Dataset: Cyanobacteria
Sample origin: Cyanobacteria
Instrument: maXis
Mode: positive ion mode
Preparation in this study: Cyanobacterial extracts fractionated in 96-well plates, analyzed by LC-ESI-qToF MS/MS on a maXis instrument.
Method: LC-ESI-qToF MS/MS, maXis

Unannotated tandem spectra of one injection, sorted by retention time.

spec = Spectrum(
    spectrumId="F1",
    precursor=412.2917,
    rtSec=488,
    ions=[
    (115.0772,6),
    (123.0820,5),
    (139.9885,4),
    (144.9656,5),
    (169.0990,4),
    (173.1320,5),
    (185.1313,6),
    (235.1267,4),
    (267.1119,5),
    (276.9335,4),
    (291.2098,6),
    (339.6637,4),
    (357.8270,4),
    (376.3165,100),
    (377.2213,4),
    (377.3196,22),
    (378.0832,5),
    (412.2948,31)
]
)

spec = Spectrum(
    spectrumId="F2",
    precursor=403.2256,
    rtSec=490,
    ions=[
    (98.9799,10),
    (195.1258,12),
    (218.0844,10),
    (271.0887,10),
    (307.1516,9),
    (310.2009,10),
    (312.1460,11),
    (325.1994,10),
    (332.9477,12),
    (341.1767,10),
    (344.2267,9),
    (362.0525,11),
    (362.2646,10),
    (372.1966,10),
    (376.2896,9),
    (387.2523,10),
    (401.2778,9),
    (403.2285,100)
]
)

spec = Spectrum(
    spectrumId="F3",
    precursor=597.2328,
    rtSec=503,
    ions=[
    (90.9746,3),
    (119.0832,3),
    (184.2147,3),
    (201.1525,3),
    (278.2062,3),
    (283.0521,3),
    (319.2621,3),
    (371.1575,3),
    (388.2722,3),
    (502.8436,3),
    (519.7609,3),
    (541.7608,3),
    (562.5160,3),
    (580.2427,3),
    (594.9337,3),
    (595.0696,3),
    (595.3901,3),
    (597.2368,100)
]
)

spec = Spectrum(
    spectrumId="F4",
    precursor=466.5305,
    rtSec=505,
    ions=[
    (159.1126,6),
    (163.1118,6),
    (210.1249,9),
    (243.9393,6),
    (253.1422,6),
    (262.9253,6),
    (288.9146,6),
    (326.1653,7),
    (326.9026,6),
    (334.0414,6),
    (353.2592,8),
    (385.8040,6),
    (393.2204,8),
    (405.1942,7),
    (444.1247,6),
    (464.3129,52),
    (464.9149,6),
    (466.5311,100)
]
)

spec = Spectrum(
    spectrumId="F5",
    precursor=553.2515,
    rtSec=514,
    ions=[
    (145.1022,5),
    (200.9658,7),
    (220.9360,6),
    (230.9822,7),
    (257.1867,6),
    (300.9187,7),
    (301.1317,5),
    (360.8870,5),
    (363.2351,6),
    (385.2535,5),
    (422.8432,6),
    (437.8224,6),
    (451.2254,5),
    (489.8282,6),
    (511.3089,7),
    (515.8828,5),
    (537.0077,5),
    (553.2560,100)
]
)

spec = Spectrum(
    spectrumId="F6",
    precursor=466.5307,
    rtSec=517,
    ions=[
    (187.1025,12),
    (227.0873,8),
    (240.2696,8),
    (242.2792,8),
    (270.3158,6),
    (288.9249,8),
    (303.8396,5),
    (381.2438,6),
    (415.4714,5),
    (421.3463,7),
    (463.3425,7),
    (464.2851,7),
    (464.3456,7),
    (464.3955,6),
    (466.5342,100)
]
)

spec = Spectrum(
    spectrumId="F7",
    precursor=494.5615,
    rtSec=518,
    ions=[
    (140.9557,2),
    (158.0201,2),
    (177.9871,2),
    (226.9514,4),
    (232.1272,2),
    (242.2843,2),
    (270.3157,4),
    (277.1855,3),
    (290.8976,2),
    (338.1433,2),
    (362.9257,2),
    (380.8673,2),
    (425.2124,3),
    (426.0172,3),
    (459.2690,2),
    (492.4398,2),
    (492.7225,3),
    (494.5652,100)
]
)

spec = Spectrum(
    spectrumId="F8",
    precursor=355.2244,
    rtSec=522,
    ions=[
    (113.0766,4),
    (135.1119,4),
    (139.1487,3),
    (220.9347,8),
    (235.1263,3),
    (240.9145,3),
    (246.1263,4),
    (259.0377,3),
    (273.1863,4),
    (288.9218,10),
    (309.8184,3),
    (310.2214,5),
    (313.2891,5),
    (320.6528,3),
    (331.3018,8),
    (332.3008,7),
    (353.2673,4),
    (355.2271,100)
]
)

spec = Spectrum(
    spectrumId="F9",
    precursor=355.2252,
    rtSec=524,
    ions=[
    (99.0610,6),
    (124.0510,8),
    (127.1111,5),
    (156.9956,6),
    (189.1662,6),
    (218.8637,5),
    (220.9314,8),
    (231.1785,6),
    (266.9782,7),
    (270.8787,7),
    (288.9305,7),
    (313.3000,6),
    (313.8746,7),
    (325.2046,6),
    (331.3004,8),
    (332.3075,10),
    (353.2841,6),
    (355.2269,100)
]
)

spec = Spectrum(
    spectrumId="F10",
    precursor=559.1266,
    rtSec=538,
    ions=[
    (167.0299,7),
    (284.9943,8),
    (288.9262,15),
    (301.2093,14),
    (351.1573,7),
    (356.9360,7),
    (389.2258,8),
    (417.1822,7),
    (420.2776,8),
    (427.2347,7),
    (439.7661,9),
    (485.2629,8),
    (513.1323,8),
    (513.3827,9),
    (526.7952,7),
    (536.2156,7),
    (538.3010,7),
    (559.1306,100)
]
)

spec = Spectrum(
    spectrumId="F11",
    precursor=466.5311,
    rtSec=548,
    ions=[
    (125.1311,2),
    (135.0592,2),
    (140.1041,2),
    (192.9441,2),
    (194.9315,2),
    (214.2483,2),
    (222.8962,2),
    (242.2829,2),
    (282.1552,3),
    (321.1745,3),
    (408.2212,2),
    (411.0620,2),
    (421.3431,2),
    (423.2696,2),
    (430.7758,2),
    (444.1595,4),
    (445.8390,2),
    (466.5340,100)
]
)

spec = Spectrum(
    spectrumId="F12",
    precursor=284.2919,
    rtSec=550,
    ions=[
    (102.0913,3),
    (111.1151,5),
    (115.9674,4),
    (134.1009,3),
    (183.0764,4),
    (183.1060,4),
    (196.2258,3),
    (220.8623,3),
    (241.0080,3),
    (251.2023,3),
    (263.8983,3),
    (265.2484,4),
    (268.2977,3),
    (282.2242,4),
    (284.2948,100)
]
)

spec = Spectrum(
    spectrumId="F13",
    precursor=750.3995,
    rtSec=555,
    ions=[
    (226.9497,11),
    (291.9851,12),
    (307.1869,12),
    (335.9693,10),
    (362.9245,19),
    (364.1959,10),
    (375.1481,10),
    (500.8633,10),
    (574.3837,11),
    (653.8019,11),
    (694.3412,12),
    (695.3391,11),
    (709.3762,100),
    (710.3829,58),
    (711.3831,46),
    (712.3802,36),
    (718.5975,12),
    (748.5272,16)
]
)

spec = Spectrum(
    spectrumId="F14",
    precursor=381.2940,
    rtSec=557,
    ions=[
    (109.1006,13),
    (131.0823,6),
    (178.9548,8),
    (215.1403,8),
    (219.0347,7),
    (241.8426,9),
    (269.2370,8),
    (284.9701,7),
    (291.8724,6),
    (307.1760,7),
    (338.3553,8),
    (342.2878,7),
    (352.2278,8),
    (352.6725,9),
    (363.7245,9),
    (378.2805,7),
    (379.2257,7),
    (381.2962,100)
]
)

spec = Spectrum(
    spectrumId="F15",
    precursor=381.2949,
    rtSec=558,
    ions=[
    (109.0990,13),
    (110.1016,6),
    (127.1102,6),
    (146.9371,6),
    (152.0965,7),
    (158.9579,6),
    (169.0962,7),
    (254.1883,6),
    (258.2727,6),
    (279.3031,6),
    (312.7085,7),
    (313.2085,8),
    (320.8704,8),
    (363.3256,6),
    (365.3330,6),
    (366.3441,6),
    (377.2897,7),
    (381.2962,100)
]
)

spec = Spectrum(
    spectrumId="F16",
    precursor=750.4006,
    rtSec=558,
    ions=[
    (226.9461,14),
    (237.0469,8),
    (338.2414,7),
    (353.2703,8),
    (381.2900,7),
    (488.8588,7),
    (494.5883,15),
    (564.8531,7),
    (636.7166,8),
    (636.8371,9),
    (693.3444,10),
    (709.1721,8),
    (709.3770,100),
    (710.3781,41),
    (710.7354,8),
    (711.3762,35),
    (712.3765,16),
    (712.4887,8)
]
)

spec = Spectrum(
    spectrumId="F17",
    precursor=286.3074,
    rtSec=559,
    ions=[
    (109.1015,7),
    (180.1817,5),
    (180.9386,5),
    (209.0186,7),
    (220.9300,9),
    (227.2194,5),
    (245.1160,4),
    (245.2687,7),
    (245.9831,5),
    (267.1736,4),
    (268.2946,5),
    (269.2958,5),
    (283.9932,4),
    (284.2925,13),
    (286.3092,100)
]
)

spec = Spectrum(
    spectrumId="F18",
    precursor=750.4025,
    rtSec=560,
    ions=[
    (212.0307,11),
    (226.9481,18),
    (439.0683,12),
    (490.8196,11),
    (565.7103,12),
    (606.5769,11),
    (608.7013,12),
    (650.4311,11),
    (685.2923,13),
    (693.3447,16),
    (709.3790,100),
    (709.5493,12),
    (710.3835,55),
    (711.3792,71),
    (712.3728,19),
    (713.3839,11),
    (747.5055,11),
    (750.4001,17)
]
)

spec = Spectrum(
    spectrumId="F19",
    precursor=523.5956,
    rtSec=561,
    ions=[
    (97.0665,17),
    (181.0780,15),
    (184.8822,20),
    (193.1181,12),
    (230.0334,15),
    (252.8672,13),
    (270.3137,16),
    (271.1151,14),
    (288.9184,15),
    (306.8971,13),
    (319.2295,12),
    (355.3878,12),
    (359.3611,13),
    (456.8127,17),
    (520.3636,18),
    (520.5778,13),
    (521.5820,14),
    (523.5952,100)
]
)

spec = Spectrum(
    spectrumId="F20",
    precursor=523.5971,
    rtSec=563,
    ions=[
    (125.0550,14),
    (270.3084,18),
    (270.9769,15),
    (277.0954,14),
    (337.0930,12),
    (339.2415,17),
    (357.6797,17),
    (385.1669,14),
    (453.3539,12),
    (462.2801,16),
    (489.2813,18),
    (501.9405,14),
    (505.2637,13),
    (506.3330,15),
    (519.3800,17),
    (520.3036,14),
    (521.5909,26),
    (523.6014,100)
]
)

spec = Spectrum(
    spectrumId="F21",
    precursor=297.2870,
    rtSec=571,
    ions=[
    (97.0958,8),
    (159.9624,9),
    (226.9419,9),
    (230.9880,9),
    (255.8571,8),
    (256.2266,9),
    (256.2624,100),
    (257.2705,17),
    (281.9211,5),
    (295.2176,7)
]
)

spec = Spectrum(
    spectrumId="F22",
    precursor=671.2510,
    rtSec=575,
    ions=[
    (158.9602,3),
    (222.1501,2),
    (226.9479,3),
    (257.1254,2),
    (283.2618,2),
    (354.2662,2),
    (369.0116,2),
    (376.2448,3),
    (389.2908,2),
    (448.1095,2),
    (494.5558,2),
    (495.5881,2),
    (495.8229,3),
    (518.3573,2),
    (535.1169,2),
    (541.4155,2),
    (546.4754,2),
    (671.2535,100)
]
)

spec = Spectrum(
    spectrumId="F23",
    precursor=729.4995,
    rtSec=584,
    ions=[
    (165.0468,7),
    (220.1671,7),
    (255.1252,8),
    (315.8524,7),
    (353.8316,8),
    (375.2473,7),
    (376.3160,7),
    (403.3531,8),
    (408.2078,8),
    (425.3181,8),
    (483.2770,9),
    (518.3004,8),
    (519.3148,7),
    (591.3975,7),
    (659.7834,7),
    (667.7877,7),
    (695.1115,10),
    (729.5007,100)
]
)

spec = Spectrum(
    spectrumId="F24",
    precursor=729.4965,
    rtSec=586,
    ions=[
    (224.1962,6),
    (228.9596,6),
    (245.1597,7),
    (261.2242,5),
    (271.0657,7),
    (320.8711,6),
    (404.1096,7),
    (432.8016,5),
    (491.2652,6),
    (518.3069,7),
    (522.6003,10),
    (524.8251,7),
    (592.8103,8),
    (663.4295,7),
    (685.4321,7),
    (686.4329,8),
    (715.8619,7),
    (729.5007,100)
]
)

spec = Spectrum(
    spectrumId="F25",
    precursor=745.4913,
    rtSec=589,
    ions=[
    (182.8907,9),
    (226.9484,7),
    (242.9277,8),
    (294.9400,7),
    (325.0279,8),
    (350.0505,7),
    (363.8089,7),
    (468.5423,8),
    (494.5540,12),
    (499.8976,8),
    (539.2435,10),
    (566.7631,7),
    (592.4021,8),
    (608.8698,11),
    (620.7636,9),
    (693.3572,8),
    (709.3801,100),
    (745.4973,9)
]
)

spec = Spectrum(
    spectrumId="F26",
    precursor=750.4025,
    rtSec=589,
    ions=[
    (200.9491,3),
    (226.9485,4),
    (265.9944,3),
    (275.0919,3),
    (400.8358,3),
    (495.5666,4),
    (631.4236,4),
    (653.3156,4),
    (693.3523,6),
    (695.3480,6),
    (709.3792,100),
    (710.3866,47),
    (711.2745,4),
    (711.3788,48),
    (712.3776,25),
    (713.3867,6),
    (747.4913,4),
    (750.4137,4)
]
)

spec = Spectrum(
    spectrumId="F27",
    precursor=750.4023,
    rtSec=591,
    ions=[
    (130.0407,3),
    (184.8849,4),
    (362.9582,3),
    (441.2906,4),
    (494.5574,6),
    (524.2617,4),
    (653.3025,3),
    (655.3186,6),
    (693.3498,8),
    (709.3779,100),
    (710.3823,55),
    (711.3774,68),
    (711.5073,4),
    (712.3849,26),
    (712.4528,5),
    (713.3945,5),
    (747.8550,4),
    (750.4116,13)
]
)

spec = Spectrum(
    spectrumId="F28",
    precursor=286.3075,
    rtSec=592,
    ions=[
    (130.9685,6),
    (135.1308,7),
    (148.9346,7),
    (187.1680,5),
    (216.9279,7),
    (220.8858,6),
    (220.9361,5),
    (255.1862,10),
    (261.0508,8),
    (261.1118,8),
    (271.0889,5),
    (284.3041,5),
    (286.3090,100)
]
)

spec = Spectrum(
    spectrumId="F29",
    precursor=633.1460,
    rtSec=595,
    ions=[
    (133.0767,6),
    (158.9616,12),
    (226.9511,14),
    (247.1264,6),
    (294.9314,7),
    (351.2416,6),
    (362.9221,45),
    (364.9167,6),
    (375.2239,7),
    (395.2157,6),
    (430.2455,6),
    (430.9084,20),
    (562.3342,6),
    (565.4327,6),
    (598.8963,6),
    (599.8542,7),
    (631.4298,33),
    (633.1475,100)
]
)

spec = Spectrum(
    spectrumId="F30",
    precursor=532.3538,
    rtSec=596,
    ions=[
    (144.0778,6),
    (175.1280,5),
    (226.9501,5),
    (242.9271,5),
    (259.9101,5),
    (261.9034,5),
    (284.2850,5),
    (336.2643,7),
    (395.2243,5),
    (395.7148,6),
    (463.1840,5),
    (471.7433,5),
    (501.1788,6),
    (523.3914,8),
    (529.3777,8),
    (529.8925,11),
    (530.3854,5),
    (532.3585,100)
]
)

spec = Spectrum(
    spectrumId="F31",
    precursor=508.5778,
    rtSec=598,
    ions=[
    (158.9646,5),
    (166.0893,6),
    (175.8873,6),
    (195.0672,5),
    (237.1332,5),
    (256.3127,5),
    (270.3125,5),
    (284.2983,6),
    (306.8944,7),
    (324.1842,5),
    (329.2316,6),
    (346.7838,6),
    (374.8775,6),
    (388.7811,6),
    (432.4412,6),
    (493.5129,5),
    (500.3546,6),
    (508.5822,100)
]
)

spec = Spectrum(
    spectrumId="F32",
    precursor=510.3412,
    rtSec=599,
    ions=[
    (238.9032,5),
    (242.2914,7),
    (254.1344,6),
    (255.1635,5),
    (304.9784,6),
    (306.8862,10),
    (316.7976,5),
    (334.7875,6),
    (373.2067,6),
    (379.7953,6),
    (441.2936,5),
    (461.1896,5),
    (464.5152,5),
    (500.8710,5),
    (508.2793,6),
    (508.5805,100),
    (508.6871,8),
    (510.3420,57)
]
)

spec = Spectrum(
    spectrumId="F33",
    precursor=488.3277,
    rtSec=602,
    ions=[
    (181.1958,7),
    (255.1384,6),
    (257.2283,7),
    (285.2190,7),
    (330.2042,8),
    (351.2004,13),
    (352.2018,10),
    (355.1102,6),
    (366.1087,6),
    (447.3358,6),
    (477.3387,15),
    (477.8524,9),
    (478.3462,6),
    (485.1876,6),
    (485.3378,11),
    (486.0955,9),
    (486.3440,8),
    (488.3311,100)
]
)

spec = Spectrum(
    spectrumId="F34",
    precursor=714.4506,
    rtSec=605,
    ions=[
    (158.9671,10),
    (226.9478,20),
    (242.9244,7),
    (277.1031,21),
    (290.1854,7),
    (294.9345,8),
    (413.2722,8),
    (418.8463,8),
    (471.2946,7),
    (475.2635,37),
    (476.2657,11),
    (514.8848,9),
    (578.8813,9),
    (668.4501,33),
    (670.9675,8),
    (673.4313,14),
    (711.4392,9),
    (714.4550,100)
]
)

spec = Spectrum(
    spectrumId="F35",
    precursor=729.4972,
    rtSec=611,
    ions=[
    (226.9588,4),
    (230.9249,5),
    (246.8738,4),
    (252.8782,6),
    (255.1640,4),
    (288.9105,4),
    (303.2643,4),
    (320.8729,4),
    (321.0815,4),
    (387.1430,5),
    (518.3085,6),
    (596.8471,4),
    (685.4350,12),
    (686.4322,9),
    (687.4552,6),
    (687.5667,4),
    (696.4309,4),
    (729.5031,100)
]
)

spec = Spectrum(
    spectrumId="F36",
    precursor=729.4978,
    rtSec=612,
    ions=[
    (226.9525,3),
    (252.8772,3),
    (320.8587,3),
    (336.2622,3),
    (360.2294,3),
    (376.2542,6),
    (404.7782,3),
    (494.5840,3),
    (518.3017,4),
    (524.8453,3),
    (592.8136,4),
    (683.7356,3),
    (685.4354,9),
    (686.4377,4),
    (687.4484,3),
    (721.5770,3),
    (726.4131,3),
    (729.5023,100)
]
)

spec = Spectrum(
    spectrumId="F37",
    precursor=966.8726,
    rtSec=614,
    ions=[
    (216.9185,4),
    (226.9435,4),
    (393.3068,5),
    (423.2106,5),
    (431.2368,4),
    (445.3624,5),
    (494.5649,100),
    (494.8440,6),
    (495.3013,19),
    (495.5685,46),
    (496.3051,15),
    (496.5734,5),
    (576.3726,5),
    (694.8276,4),
    (776.7190,4),
    (889.2232,5),
    (904.5961,4),
    (966.8641,6)
]
)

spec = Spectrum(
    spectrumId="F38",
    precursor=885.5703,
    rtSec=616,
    ions=[
    (226.9502,6),
    (274.1544,4),
    (410.4709,5),
    (413.2638,18),
    (414.2649,4),
    (466.5248,5),
    (494.4990,5),
    (494.5651,100),
    (495.2949,35),
    (495.5658,45),
    (496.3019,6),
    (496.5700,12),
    (497.3073,7),
    (514.3279,4),
    (522.6169,5),
    (537.3342,4),
    (854.8472,4),
    (885.5674,7)
]
)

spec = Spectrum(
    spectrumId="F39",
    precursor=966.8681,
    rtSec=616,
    ions=[
    (95.0260,10),
    (158.9616,13),
    (158.9820,15),
    (226.9522,22),
    (245.9453,10),
    (284.9159,13),
    (286.9488,10),
    (380.1404,10),
    (400.7909,12),
    (430.9210,11),
    (494.5652,100),
    (495.5641,44),
    (496.2940,11),
    (496.5776,18),
    (625.8596,12),
    (854.7599,10),
    (896.6047,10),
    (923.2798,11)
]
)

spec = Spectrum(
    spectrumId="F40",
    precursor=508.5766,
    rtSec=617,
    ions=[
    (226.9499,4),
    (242.2952,3),
    (254.2843,5),
    (270.3220,4),
    (277.8025,4),
    (315.8004,5),
    (320.8679,4),
    (329.8178,4),
    (371.1573,4),
    (413.2628,6),
    (417.1740,3),
    (470.3102,4),
    (471.3078,4),
    (476.3943,4),
    (478.3034,4),
    (505.2519,4),
    (505.3772,4),
    (508.5805,100)
]
)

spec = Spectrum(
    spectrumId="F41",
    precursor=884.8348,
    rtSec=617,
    ions=[
    (219.1000,5),
    (226.9525,21),
    (304.9029,5),
    (403.2266,5),
    (413.2637,6),
    (453.0545,5),
    (456.8456,5),
    (466.5354,5),
    (467.5388,6),
    (494.5637,100),
    (495.3047,14),
    (495.5663,44),
    (496.2993,8),
    (496.5714,7),
    (560.4971,4),
    (590.8188,6),
    (749.4902,5),
    (753.8285,5)
]
)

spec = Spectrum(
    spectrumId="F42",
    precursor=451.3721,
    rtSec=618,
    ions=[
    (178.9898,3),
    (184.9854,5),
    (216.9135,4),
    (249.9106,4),
    (259.0386,4),
    (284.8128,4),
    (313.1707,4),
    (317.9049,4),
    (334.8140,4),
    (371.4335,3),
    (375.1560,3),
    (387.3862,6),
    (413.2675,17),
    (430.2968,4),
    (445.0325,4),
    (448.3136,4),
    (449.4606,4),
    (451.3766,100)
]
)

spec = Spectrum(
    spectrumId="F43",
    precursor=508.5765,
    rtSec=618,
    ions=[
    (162.9547,4),
    (226.9557,3),
    (232.1275,3),
    (244.9296,4),
    (254.2909,3),
    (256.3000,3),
    (265.8193,3),
    (270.3131,3),
    (272.3130,3),
    (306.8888,4),
    (366.8980,4),
    (374.8862,3),
    (395.3597,4),
    (418.1706,3),
    (470.3075,3),
    (490.5419,4),
    (505.8337,4),
    (508.5797,100)
]
)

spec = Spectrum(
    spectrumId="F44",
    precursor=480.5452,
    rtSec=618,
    ions=[
    (256.2783,5),
    (256.3017,7),
    (325.9506,5),
    (345.0818,6),
    (411.1346,6),
    (413.2633,12),
    (413.3128,5),
    (424.8067,5),
    (435.2240,6),
    (442.2990,5),
    (447.0707,5),
    (477.4158,5),
    (480.5493,100)
]
)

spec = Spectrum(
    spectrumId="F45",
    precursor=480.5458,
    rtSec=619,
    ions=[
    (181.0807,6),
    (208.1995,6),
    (226.9496,5),
    (228.2618,5),
    (260.9092,5),
    (276.9303,6),
    (284.3322,7),
    (320.8710,7),
    (321.2633,4),
    (413.2556,10),
    (441.2944,5),
    (454.5379,6),
    (478.5381,5),
    (480.5511,100)
]
)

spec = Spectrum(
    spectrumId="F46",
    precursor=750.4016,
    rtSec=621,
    ions=[
    (226.9529,5),
    (320.8678,4),
    (413.2596,10),
    (414.2653,5),
    (494.5631,3),
    (653.3215,5),
    (654.3198,4),
    (693.3452,8),
    (694.3647,8),
    (696.3353,5),
    (709.3802,100),
    (710.3854,51),
    (711.3830,71),
    (712.3834,18),
    (713.3885,15),
    (746.8438,4),
    (747.8565,8),
    (750.3981,11)
]
)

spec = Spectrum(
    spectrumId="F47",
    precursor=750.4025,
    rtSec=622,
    ions=[
    (302.1529,3),
    (315.0579,5),
    (362.2234,3),
    (365.1310,4),
    (494.5736,4),
    (655.3248,5),
    (685.4344,3),
    (693.3487,9),
    (709.2271,3),
    (709.3810,100),
    (710.3828,73),
    (711.3801,51),
    (712.3804,17),
    (713.3892,4),
    (714.3940,3),
    (746.8517,6),
    (747.9432,3),
    (750.4064,7)
]
)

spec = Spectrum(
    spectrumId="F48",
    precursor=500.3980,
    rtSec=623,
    ions=[
    (158.9622,16),
    (159.9652,7),
    (184.8873,10),
    (226.9502,100),
    (294.9325,7),
    (318.8672,8),
    (330.9971,10),
    (342.3215,8),
    (362.9261,10),
    (425.0444,8),
    (457.7946,7),
    (458.3391,16),
    (459.3461,18),
    (460.3549,10),
    (479.4225,7),
    (497.5793,14),
    (497.8176,7),
    (500.4014,77)
]
)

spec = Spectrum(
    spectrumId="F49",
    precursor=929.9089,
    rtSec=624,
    ions=[
    (158.9571,5),
    (184.0900,5),
    (226.9470,8),
    (299.1980,5),
    (410.1133,5),
    (430.9170,5),
    (439.2225,5),
    (454.7836,5),
    (456.8352,7),
    (467.5316,5),
    (493.3097,5),
    (494.5632,100),
    (495.5637,48),
    (496.5740,10),
    (608.8190,5),
    (787.2286,5),
    (830.2717,5),
    (927.6185,6)
]
)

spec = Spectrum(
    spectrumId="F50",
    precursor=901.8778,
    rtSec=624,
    ions=[
    (226.9484,13),
    (280.8956,9),
    (296.8958,9),
    (362.9353,9),
    (363.1958,7),
    (430.9212,8),
    (465.2037,9),
    (466.5311,100),
    (467.3053,7),
    (467.5329,45),
    (469.5387,10),
    (494.5546,7),
    (566.8564,8),
    (702.8492,11),
    (847.7285,9),
    (886.5441,9),
    (890.7033,8),
    (899.5225,7)
]
)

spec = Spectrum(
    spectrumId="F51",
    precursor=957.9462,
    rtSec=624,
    ions=[
    (158.9646,7),
    (226.9552,21),
    (294.9442,8),
    (362.9201,8),
    (413.2606,8),
    (434.8660,8),
    (466.5355,7),
    (480.5494,9),
    (494.5587,11),
    (522.5964,100),
    (523.6014,39),
    (524.5966,9),
    (777.4583,7),
    (786.7540,7),
    (833.7795,7),
    (911.6815,7),
    (914.8393,7),
    (957.9490,17)
]
)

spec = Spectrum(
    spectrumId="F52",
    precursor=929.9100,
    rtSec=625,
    ions=[
    (158.9629,14),
    (226.9496,31),
    (288.9485,8),
    (318.8630,8),
    (320.8664,8),
    (485.3800,9),
    (494.5657,100),
    (495.2079,8),
    (495.5681,50),
    (496.5714,9),
    (592.8375,8),
    (635.3969,8),
    (789.7659,7),
    (794.8081,8),
    (796.7938,9),
    (865.7006,8),
    (925.6190,8),
    (929.9196,12)
]
)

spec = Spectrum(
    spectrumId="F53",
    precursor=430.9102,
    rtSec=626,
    ions=[
    (90.9763,10),
    (127.1136,8),
    (144.9249,8),
    (158.9617,7),
    (184.8899,12),
    (226.9507,100),
    (227.9569,7),
    (228.9536,7),
    (294.9514,8),
    (320.8552,7),
    (362.9130,7),
    (362.9453,7),
    (363.9374,8),
    (409.2114,7),
    (428.2756,7),
    (428.3086,7),
    (428.7288,12),
    (429.3843,8)
]
)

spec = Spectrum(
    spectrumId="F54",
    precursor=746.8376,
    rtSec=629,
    ions=[
    (226.9538,8),
    (341.8563,4),
    (374.1603,3),
    (413.2569,4),
    (442.8749,3),
    (482.7690,3),
    (487.1697,3),
    (508.5792,3),
    (522.5918,4),
    (540.8993,3),
    (608.3267,3),
    (693.3405,4),
    (709.3761,100),
    (710.1945,4),
    (710.3774,30),
    (711.3771,16),
    (744.5527,5),
    (746.8339,7)
]
)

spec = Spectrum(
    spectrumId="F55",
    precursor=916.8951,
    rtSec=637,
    ions=[
    (226.9503,5),
    (336.8304,4),
    (362.9240,4),
    (445.0694,4),
    (494.5647,100),
    (495.5685,33),
    (496.5750,11),
    (497.5762,4),
    (522.5999,4),
    (531.2401,4),
    (559.2291,5),
    (566.8992,4),
    (591.2595,21),
    (592.2679,10),
    (677.3094,6),
    (678.3126,4),
    (850.4721,4),
    (865.2443,4)
]
)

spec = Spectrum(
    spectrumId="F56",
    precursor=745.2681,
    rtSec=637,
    ions=[
    (158.9610,12),
    (263.1257,16),
    (336.9290,11),
    (372.1274,10),
    (441.3150,11),
    (466.2863,11),
    (502.4720,10),
    (540.8857,14),
    (542.8904,11),
    (548.1715,11),
    (603.4045,10),
    (664.8093,10),
    (693.3654,11),
    (709.3781,100),
    (710.3790,13),
    (741.8362,10),
    (742.7418,12),
    (745.2712,47)
]
)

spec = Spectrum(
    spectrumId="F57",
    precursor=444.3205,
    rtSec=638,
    ions=[
    (163.9038,4),
    (216.8989,4),
    (226.9535,16),
    (230.9251,4),
    (240.9185,4),
    (260.9096,6),
    (262.8953,7),
    (288.2628,4),
    (294.1933,4),
    (306.8896,4),
    (308.8896,6),
    (332.8284,4),
    (348.3394,4),
    (402.8470,4),
    (441.2986,13),
    (441.7801,4),
    (442.3266,4),
    (444.3233,100)
]
)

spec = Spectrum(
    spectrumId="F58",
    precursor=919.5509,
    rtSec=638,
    ions=[
    (200.1628,8),
    (226.9490,28),
    (306.8935,10),
    (362.9247,9),
    (444.3264,8),
    (494.5670,100),
    (495.5690,45),
    (496.5699,8),
    (497.5738,11),
    (531.2330,8),
    (569.3786,8),
    (591.2617,48),
    (592.2679,13),
    (649.8514,7),
    (659.2832,18),
    (677.2995,22),
    (678.2925,7),
    (919.5585,18)
]
)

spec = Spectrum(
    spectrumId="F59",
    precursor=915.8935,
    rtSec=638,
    ions=[
    (184.8933,7),
    (226.9515,19),
    (296.0637,6),
    (375.2254,7),
    (440.1793,6),
    (492.5477,13),
    (494.5641,100),
    (495.5697,51),
    (496.5693,11),
    (497.5755,7),
    (503.2523,11),
    (563.2524,9),
    (591.2620,33),
    (592.2692,10),
    (659.2831,10),
    (677.2974,10),
    (678.3063,7),
    (912.6031,8)
]
)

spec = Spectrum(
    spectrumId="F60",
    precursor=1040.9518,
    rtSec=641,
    ions=[
    (226.9523,29),
    (362.9257,19),
    (430.9164,11),
    (442.8675,7),
    (492.4021,14),
    (492.4697,6),
    (494.5642,100),
    (495.5672,41),
    (496.5764,22),
    (566.8856,6),
    (569.3906,8),
    (630.8041,6),
    (636.7920,6),
    (770.8401,14),
    (834.5607,7),
    (906.8421,9),
    (948.7087,8),
    (970.7009,6)
]
)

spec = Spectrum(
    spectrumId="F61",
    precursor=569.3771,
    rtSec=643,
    ions=[
    (90.9347,10),
    (158.9654,23),
    (184.8906,8),
    (226.9515,56),
    (228.9693,8),
    (228.9934,8),
    (240.8937,8),
    (294.9381,8),
    (306.9045,8),
    (313.3257,8),
    (344.2133,8),
    (362.9249,76),
    (363.9345,9),
    (430.9113,27),
    (457.2555,12),
    (548.6139,12),
    (566.6219,12),
    (569.3853,100)
]
)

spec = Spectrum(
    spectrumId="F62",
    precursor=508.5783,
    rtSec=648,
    ions=[
    (184.8898,4),
    (208.8858,2),
    (224.2076,3),
    (226.9527,4),
    (256.2708,2),
    (256.2955,6),
    (258.2693,2),
    (270.3217,3),
    (271.3147,2),
    (284.2878,2),
    (284.3347,2),
    (306.8933,3),
    (362.9232,2),
    (441.2906,4),
    (505.3974,2),
    (506.3955,2),
    (506.5734,2),
    (508.5790,100)
]
)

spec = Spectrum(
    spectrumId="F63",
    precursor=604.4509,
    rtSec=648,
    ions=[
    (174.9486,8),
    (178.0901,10),
    (196.1052,9),
    (208.2046,8),
    (226.9483,27),
    (252.8759,8),
    (322.0727,8),
    (334.9254,8),
    (347.2058,7),
    (376.2445,100),
    (377.2449,22),
    (404.9132,8),
    (430.9189,16),
    (431.8901,8),
    (468.8330,9),
    (470.7804,10),
    (602.4547,10),
    (604.4472,13)
]
)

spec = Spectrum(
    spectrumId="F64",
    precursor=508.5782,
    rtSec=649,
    ions=[
    (90.9761,2),
    (133.9875,2),
    (158.9578,2),
    (184.8853,2),
    (226.9509,4),
    (243.2897,2),
    (256.2973,3),
    (270.3120,2),
    (271.3175,2),
    (274.7973,2),
    (346.7832,2),
    (441.2912,7),
    (444.3255,2),
    (465.2500,2),
    (505.5414,2),
    (506.3891,2),
    (506.5661,2),
    (508.5804,100)
]
)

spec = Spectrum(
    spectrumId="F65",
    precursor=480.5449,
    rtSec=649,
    ions=[
    (144.1372,4),
    (153.9874,5),
    (158.9668,5),
    (226.9459,4),
    (228.2243,7),
    (228.2672,5),
    (242.2804,4),
    (256.2652,6),
    (257.2659,4),
    (310.3089,4),
    (350.8127,4),
    (370.3242,7),
    (381.3052,4),
    (441.3013,20),
    (458.8667,4),
    (478.2430,5),
    (478.4799,4),
    (480.5469,100)
]
)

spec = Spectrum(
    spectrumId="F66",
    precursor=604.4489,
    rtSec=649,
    ions=[
    (158.9624,13),
    (176.1168,9),
    (178.0875,9),
    (180.0985,10),
    (200.9540,10),
    (226.9516,8),
    (227.9515,15),
    (230.9242,8),
    (242.1734,11),
    (300.9593,9),
    (376.2451,100),
    (377.2468,36),
    (430.9156,8),
    (498.9257,11),
    (504.0828,8),
    (533.3963,9),
    (535.4024,9),
    (558.8561,10)
]
)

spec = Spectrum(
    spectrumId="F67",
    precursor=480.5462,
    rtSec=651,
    ions=[
    (228.2343,6),
    (228.2693,3),
    (242.2892,5),
    (250.9871,4),
    (256.2629,7),
    (256.3035,4),
    (257.2669,3),
    (270.3090,5),
    (284.2969,4),
    (324.3704,3),
    (346.1686,3),
    (441.2965,19),
    (441.3689,3),
    (442.3048,12),
    (446.2790,4),
    (477.4752,4),
    (478.7416,5),
    (480.5463,100)
]
)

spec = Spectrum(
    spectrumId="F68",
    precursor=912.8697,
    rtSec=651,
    ions=[
    (216.9187,7),
    (226.9554,12),
    (242.9207,8),
    (265.9609,7),
    (330.2434,7),
    (369.9034,8),
    (389.8569,7),
    (439.5059,8),
    (488.8033,8),
    (494.5675,100),
    (494.7470,8),
    (495.5680,55),
    (496.5710,11),
    (498.9060,9),
    (520.2356,7),
    (566.9127,12),
    (864.2249,9),
    (910.6538,9)
]
)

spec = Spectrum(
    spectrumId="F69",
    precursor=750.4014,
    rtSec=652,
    ions=[
    (203.9700,7),
    (226.9501,7),
    (250.2272,6),
    (336.1941,7),
    (508.5854,6),
    (612.8988,7),
    (693.2593,6),
    (693.3503,13),
    (707.4017,7),
    (709.3792,100),
    (710.3839,43),
    (711.3744,48),
    (711.5953,6),
    (712.3843,17),
    (736.4282,6),
    (746.8468,14),
    (748.6259,6),
    (748.8575,6)
]
)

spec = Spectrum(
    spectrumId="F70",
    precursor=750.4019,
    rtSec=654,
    ions=[
    (158.9642,13),
    (226.9480,22),
    (298.9117,11),
    (404.9112,8),
    (430.9042,13),
    (458.2656,8),
    (494.5560,8),
    (597.9201,8),
    (680.5470,9),
    (693.3172,8),
    (709.3826,100),
    (710.3791,42),
    (711.3760,35),
    (712.3700,17),
    (716.4407,8),
    (746.8433,16),
    (747.8362,10),
    (748.4302,9)
]
)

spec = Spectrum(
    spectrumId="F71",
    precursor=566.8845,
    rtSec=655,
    ions=[
    (158.9626,23),
    (226.9508,100),
    (282.3152,6),
    (294.9358,10),
    (298.9158,7),
    (362.9261,75),
    (388.8519,7),
    (430.9113,33),
    (437.7555,6),
    (441.3066,6),
    (496.5289,6),
    (498.9016,9),
    (520.5850,6),
    (533.3331,7),
    (533.8296,7),
    (534.8234,6),
    (564.6058,8),
    (565.3004,6)
]
)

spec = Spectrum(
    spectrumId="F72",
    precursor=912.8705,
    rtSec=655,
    ions=[
    (192.9548,9),
    (200.9544,10),
    (302.1040,9),
    (362.9267,16),
    (390.9306,8),
    (430.9071,12),
    (438.5017,12),
    (441.3024,9),
    (485.2311,8),
    (494.3005,8),
    (494.5639,100),
    (494.6590,17),
    (494.9955,8),
    (495.5683,56),
    (556.4930,9),
    (558.0248,8),
    (707.8008,9),
    (909.6414,8)
]
)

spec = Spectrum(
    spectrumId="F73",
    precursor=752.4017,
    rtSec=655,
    ions=[
    (162.9442,11),
    (218.9140,10),
    (221.0335,10),
    (226.9510,27),
    (333.2890,10),
    (362.9278,10),
    (378.3502,10),
    (430.9177,15),
    (447.9108,10),
    (498.9045,10),
    (695.3649,15),
    (709.3821,100),
    (710.3840,47),
    (711.3804,50),
    (712.3813,18),
    (749.5155,12),
    (750.4344,16),
    (752.4045,10)
]
)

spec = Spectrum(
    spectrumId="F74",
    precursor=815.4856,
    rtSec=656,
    ions=[
    (150.1323,8),
    (158.9708,7),
    (226.9508,23),
    (249.2597,6),
    (253.8769,7),
    (294.9380,6),
    (399.2199,7),
    (419.2389,7),
    (425.2170,6),
    (442.8518,13),
    (456.8457,7),
    (472.7911,6),
    (510.8689,7),
    (557.4103,7),
    (618.3725,6),
    (811.5493,11),
    (813.5499,7),
    (815.4935,100)
]
)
